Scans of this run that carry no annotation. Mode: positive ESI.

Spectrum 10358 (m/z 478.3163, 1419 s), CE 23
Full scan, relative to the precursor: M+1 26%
189.8394 <999>; 459.8573 <973>; 228.9579 <951>; 345.9921 <903>; 402.7267 <879>; 301.1420 <829>; 222.9652 <799>; 174.1338 <794>

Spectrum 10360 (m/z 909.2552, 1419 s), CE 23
202.0890 <999>; 452.9902 <721>; 216.2125 <658>; 344.2335 <630>; 295.0435 <626>

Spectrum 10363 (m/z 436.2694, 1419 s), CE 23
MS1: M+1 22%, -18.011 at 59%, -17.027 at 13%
399.7501 <999>; 101.0484 <959>; 228.9672 <955>; 54.0122 <914>; 180.2021 <908>; 199.1082 <899>; 434.2706 <897>; 88.9782 <883>; 290.9394 <780>

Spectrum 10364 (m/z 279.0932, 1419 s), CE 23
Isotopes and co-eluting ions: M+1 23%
279.0932 <999>; 97.7744 <51>; 115.4148 <47>; 225.5172 <42>; 69.8844 <42>; 117.8986 <41>

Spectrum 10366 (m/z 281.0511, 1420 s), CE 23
281.0511 <999>; 243.9070 <304>; 190.0429 <250>

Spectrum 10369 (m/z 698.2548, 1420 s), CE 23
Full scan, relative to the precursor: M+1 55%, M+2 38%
228.9700 <999>; 452.7145 <903>; 319.8518 <865>; 473.7632 <832>; 230.9825 <814>; 410.0376 <813>; 351.9085 <781>; 208.7556 <740>; 83.8930 <726>; 225.1335 <700>

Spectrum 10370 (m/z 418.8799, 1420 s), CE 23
202.0889 <999>; 57.2766 <595>; 53.4181 <562>; 379.4940 <540>; 63.0995 <539>; 256.2603 <535>; 138.6336 <533>; 52.4300 <521>; 103.3267 <499>; 77.2165 <494>; 205.4513 <492>; 51.8063 <475>; 192.2996 <473>; 71.0274 <471>; 107.2505 <470>; 203.6537 <448>

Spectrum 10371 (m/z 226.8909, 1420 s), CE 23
106.9924 <999>; 116.1538 <979>; 181.0268 <969>

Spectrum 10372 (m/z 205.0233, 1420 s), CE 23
205.0230 <999>; 76.0910 <141>

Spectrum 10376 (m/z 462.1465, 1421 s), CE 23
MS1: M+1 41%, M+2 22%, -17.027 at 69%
228.9586 <999>; 228.9750 <594>; 258.8688 <197>; 382.9200 <195>; 66.8947 <178>

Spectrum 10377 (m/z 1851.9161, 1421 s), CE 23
1691.9303 <999>; 1505.3761 <971>; 1013.1915 <905>; 396.7977 <883>; 359.8113 <840>; 643.0129 <776>

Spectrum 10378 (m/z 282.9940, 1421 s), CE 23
57.0699 <999>; 219.1200 <903>; 57.9146 <864>

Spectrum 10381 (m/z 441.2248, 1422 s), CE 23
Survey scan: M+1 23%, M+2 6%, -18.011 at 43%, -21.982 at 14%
441.2246 <999>; 228.9642 <60>; 202.0657 <57>; 173.8409 <32>; 171.9055 <31>; 103.8667 <30>; 416.3679 <29>; 172.1680 <27>; 118.9298 <26>

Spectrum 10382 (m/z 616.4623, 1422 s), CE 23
228.9705 <999>; 89.0599 <922>; 508.7828 <879>; 469.3036 <872>; 189.8825 <861>; 469.5641 <811>; 152.9590 <765>; 98.0180 <759>

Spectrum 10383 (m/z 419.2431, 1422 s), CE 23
228.9665 <999>; 373.9624 <607>; 90.9768 <579>; 267.0632 <564>; 109.0841 <550>; 267.7033 <505>; 122.1019 <464>

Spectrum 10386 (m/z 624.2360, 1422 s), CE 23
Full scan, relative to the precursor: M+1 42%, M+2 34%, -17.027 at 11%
228.9644 <999>; 465.6971 <708>; 577.3768 <701>; 104.9676 <679>; 257.0775 <643>; 154.8400 <631>

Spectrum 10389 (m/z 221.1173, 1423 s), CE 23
221.1171 <999>; 90.9767 <290>; 118.0045 <60>; 177.0178 <55>; 53.0578 <55>; 82.0167 <53>

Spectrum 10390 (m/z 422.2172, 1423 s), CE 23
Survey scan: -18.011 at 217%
364.0904 <999>; 86.9392 <824>; 52.9267 <802>; 56.9750 <797>

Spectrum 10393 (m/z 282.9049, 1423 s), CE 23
202.0889 <999>; 228.9619 <823>; 215.2571 <521>; 98.0678 <500>; 271.9062 <476>; 207.9631 <452>

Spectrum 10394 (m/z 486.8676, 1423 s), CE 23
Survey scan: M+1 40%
228.9657 <999>; 447.0959 <585>; 370.2566 <552>; 329.1112 <550>; 116.0518 <532>; 472.8738 <508>; 105.9346 <480>; 148.0892 <472>; 62.0275 <469>

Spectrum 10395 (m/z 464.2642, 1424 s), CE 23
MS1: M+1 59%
228.9716 <999>; 228.9558 <401>; 202.0889 <355>; 244.8206 <210>; 236.7872 <204>; 307.1114 <170>; 397.2316 <168>; 54.9145 <167>; 245.9164 <165>; 254.7846 <161>

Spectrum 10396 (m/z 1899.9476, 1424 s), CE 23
1460.6394 <999>; 153.2825 <971>; 461.5769 <962>; 214.6050 <928>; 688.5129 <903>; 644.1603 <868>; 242.9680 <858>; 1818.2081 <834>; 366.7644 <766>

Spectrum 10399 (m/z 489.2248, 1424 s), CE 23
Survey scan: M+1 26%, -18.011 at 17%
489.2250 <999>; 202.0890 <100>; 63.9943 <56>; 127.0222 <55>; 384.2274 <49>

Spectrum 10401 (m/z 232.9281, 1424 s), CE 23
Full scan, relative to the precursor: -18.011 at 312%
228.9678 <999>; 65.0101 <575>; 194.8919 <565>; 71.0560 <466>

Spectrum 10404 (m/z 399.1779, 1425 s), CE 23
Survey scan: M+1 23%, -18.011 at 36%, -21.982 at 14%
399.1775 <999>; 84.0974 <22>; 155.0668 <20>; 84.9692 <17>; 194.7762 <17>; 93.1201 <17>

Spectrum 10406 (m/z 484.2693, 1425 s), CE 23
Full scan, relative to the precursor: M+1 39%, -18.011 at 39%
484.2744 <999>; 228.9600 <818>; 228.9720 <643>; 312.9043 <487>; 185.0269 <454>; 154.1895 <440>; 148.8744 <426>; 56.9200 <424>

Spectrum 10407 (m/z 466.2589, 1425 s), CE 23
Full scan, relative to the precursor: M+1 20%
298.0258 <999>; 131.0158 <904>; 153.8018 <879>; 88.9810 <865>; 152.1546 <836>; 300.7057 <834>; 56.9680 <778>; 94.1141 <701>

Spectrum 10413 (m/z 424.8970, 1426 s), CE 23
228.9653 <999>; 202.0656 <859>; 59.0593 <546>; 137.0171 <545>; 99.0827 <544>; 392.9330 <490>; 293.0473 <481>; 181.8040 <451>; 155.1375 <447>; 106.8902 <443>

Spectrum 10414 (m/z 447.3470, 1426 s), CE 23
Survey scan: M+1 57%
228.9629 <999>; 139.1306 <704>; 429.1394 <677>; 139.0508 <647>

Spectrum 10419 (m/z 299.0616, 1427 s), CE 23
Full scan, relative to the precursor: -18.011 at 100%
225.1281 <999>; 202.0890 <901>; 182.1848 <521>; 114.0903 <497>; 232.1497 <466>; 68.9169 <465>

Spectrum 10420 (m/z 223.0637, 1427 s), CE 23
223.0636 <999>; 202.0657 <381>; 97.9816 <185>; 63.9517 <170>

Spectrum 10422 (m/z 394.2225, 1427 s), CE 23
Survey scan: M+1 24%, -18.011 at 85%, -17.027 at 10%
228.9642 <999>; 146.0413 <645>; 228.9778 <636>; 163.6940 <617>; 134.3056 <569>; 225.5462 <556>; 146.5241 <546>; 122.2737 <536>; 65.7462 <519>; 184.4585 <492>

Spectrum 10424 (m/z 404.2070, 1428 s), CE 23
228.9581 <999>; 228.9734 <789>; 296.7525 <472>; 193.8831 <415>; 325.9598 <412>; 291.0453 <412>; 213.8575 <387>; 247.7337 <384>

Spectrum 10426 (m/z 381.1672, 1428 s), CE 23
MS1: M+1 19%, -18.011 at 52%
381.1674 <999>; 89.9490 <65>; 107.0524 <62>; 103.1373 <62>; 309.8344 <60>; 162.1779 <60>; 127.9884 <56>; 110.9374 <54>; 173.0612 <53>; 93.8974 <49>; 123.0034 <49>; 122.0403 <48>

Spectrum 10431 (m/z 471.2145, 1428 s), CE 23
471.2131 <999>; 228.9675 <258>; 201.9844 <211>; 431.1393 <203>; 369.7339 <201>; 436.3179 <195>; 78.0303 <194>; 459.2774 <180>; 445.6789 <178>; 83.0251 <171>

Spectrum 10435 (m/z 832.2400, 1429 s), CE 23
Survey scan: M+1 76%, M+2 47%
355.0699 <999>; 202.0775 <435>; 299.0632 <183>; 429.0888 <142>; 503.1081 <135>; 281.0524 <132>; 415.0371 <120>; 228.9610 <113>; 339.7729 <90>; 239.0965 <85>; 221.0850 <84>; 630.0292 <78>; 292.0651 <75>; 379.0140 <73>; 465.2644 <71>

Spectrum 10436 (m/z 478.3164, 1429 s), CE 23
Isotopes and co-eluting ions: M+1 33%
202.0780 <999>; 228.9688 <321>; 88.9780 <210>; 420.8502 <193>; 441.6528 <180>; 372.1978 <180>; 80.0200 <163>

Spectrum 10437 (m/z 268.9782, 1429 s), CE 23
202.0781 <999>; 202.9095 <193>; 151.9352 <177>; 231.9608 <172>

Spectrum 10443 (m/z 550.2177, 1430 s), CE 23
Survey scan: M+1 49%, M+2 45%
228.9655 <999>; 202.0773 <552>; 352.8591 <148>; 543.8006 <120>; 115.0718 <109>; 140.9925 <104>

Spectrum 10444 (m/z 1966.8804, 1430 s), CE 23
202.0784 <999>; 1253.0128 <303>; 1826.0232 <282>; 581.3525 <260>; 727.3348 <259>; 746.4925 <244>; 277.2939 <242>; 337.9943 <240>; 288.8130 <238>; 170.3225 <231>; 155.7567 <230>

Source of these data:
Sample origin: Homo sapiens
Instrument: Thermo Orbitrap Exploris 240
Preparation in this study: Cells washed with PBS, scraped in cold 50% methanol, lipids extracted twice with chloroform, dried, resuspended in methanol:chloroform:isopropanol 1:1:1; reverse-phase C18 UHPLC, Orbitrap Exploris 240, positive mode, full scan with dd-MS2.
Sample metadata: treatment: mock infection; strain: HFF-hTERT fibroblasts; material: cultured fibroblast cells; time: 48 hours post infection
Title: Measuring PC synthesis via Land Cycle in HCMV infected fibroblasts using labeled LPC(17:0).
